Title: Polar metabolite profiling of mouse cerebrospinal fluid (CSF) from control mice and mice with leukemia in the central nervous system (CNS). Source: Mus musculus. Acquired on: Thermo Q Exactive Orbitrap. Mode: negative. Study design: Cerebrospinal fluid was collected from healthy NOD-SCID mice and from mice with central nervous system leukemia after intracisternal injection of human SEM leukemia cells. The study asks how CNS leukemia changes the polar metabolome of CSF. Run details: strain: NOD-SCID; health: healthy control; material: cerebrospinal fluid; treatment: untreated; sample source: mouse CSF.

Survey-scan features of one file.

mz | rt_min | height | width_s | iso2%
164.996 | 10.58 | 8.6e5 | 22 | -
291.053 | 10.58 | 8.4e5 | 3 | -
207.051 | 10.58 | 6.4e5 | 13 | -
437.006 | 10.58 | 5.6e5 | 7 | -
325.078 | 10.60 | 2.9e6 | 13 | -
379.033 | 10.60 | 4.9e6 | 17 | -
436.976 | 10.60 | 2.3e6 | 15 | -
251.041 | 10.60 | 9.6e5 | 23 | -
194.046 | 10.60 | 8.1e5 | 27 | -
184.062 | 10.60 | 6.8e5 | 35 | -
193.992 | 10.60 | 6.7e5 | 14 | -
198.004 | 10.60 | 6.5e5 | 16 | -
88.988 | 10.63 | 5.7e6 | 49 | -
103.004 | 10.63 | 4.4e6 | 6 | -
302.052 | 10.63 | 2.3e6 | 21 | -
122.025 | 10.63 | 9.3e5 | 83 | -
182.046 | 10.63 | 8.5e5 | 41 | -
193.062 | 10.63 | 6.0e5 | 38 | -
222.041 | 10.63 | 5.5e5 | 11 | -
326.081 | 10.63 | 5.3e5 | 8 | -
307.031 | 10.63 | 4.9e5 | 7 | -
458.040 | 10.63 | 4.6e5 | 11 | -
444.060 | 10.65 | 7.8e5 | 8 | -
228.052 | 10.66 | 2.6e6 | 15 | -
140.012 | 10.66 | 2.1e6 | 13 | -
184.025 | 10.66 | 2.0e6 | 13 | -
257.030 | 10.66 | 1.8e6 | 19 | -
426.983 | 10.66 | 1.4e6 | 8 | -
205.035 | 10.66 | 8.6e5 | 16 | -
197.996 | 10.66 | 6.9e5 | 8 | -
166.015 | 10.66 | 6.8e5 | 11 | -
198.041 | 10.66 | 4.6e5 | 8 | -
394.032 | 10.68 | 5.5e6 | 10 | -
307.067 | 10.68 | 2.3e6 | 15 | -
387.043 | 10.68 | 1.8e6 | 10 | -
410.988 | 10.68 | 1.4e6 | 9 | -
385.027 | 10.68 | 3.0e6 | 14 | -
105.015 | 10.68 | 1.7e6 | 8 | -
242.031 | 10.68 | 1.2e6 | 14 | -
276.073 | 10.68 | 9.3e5 | 13 | -
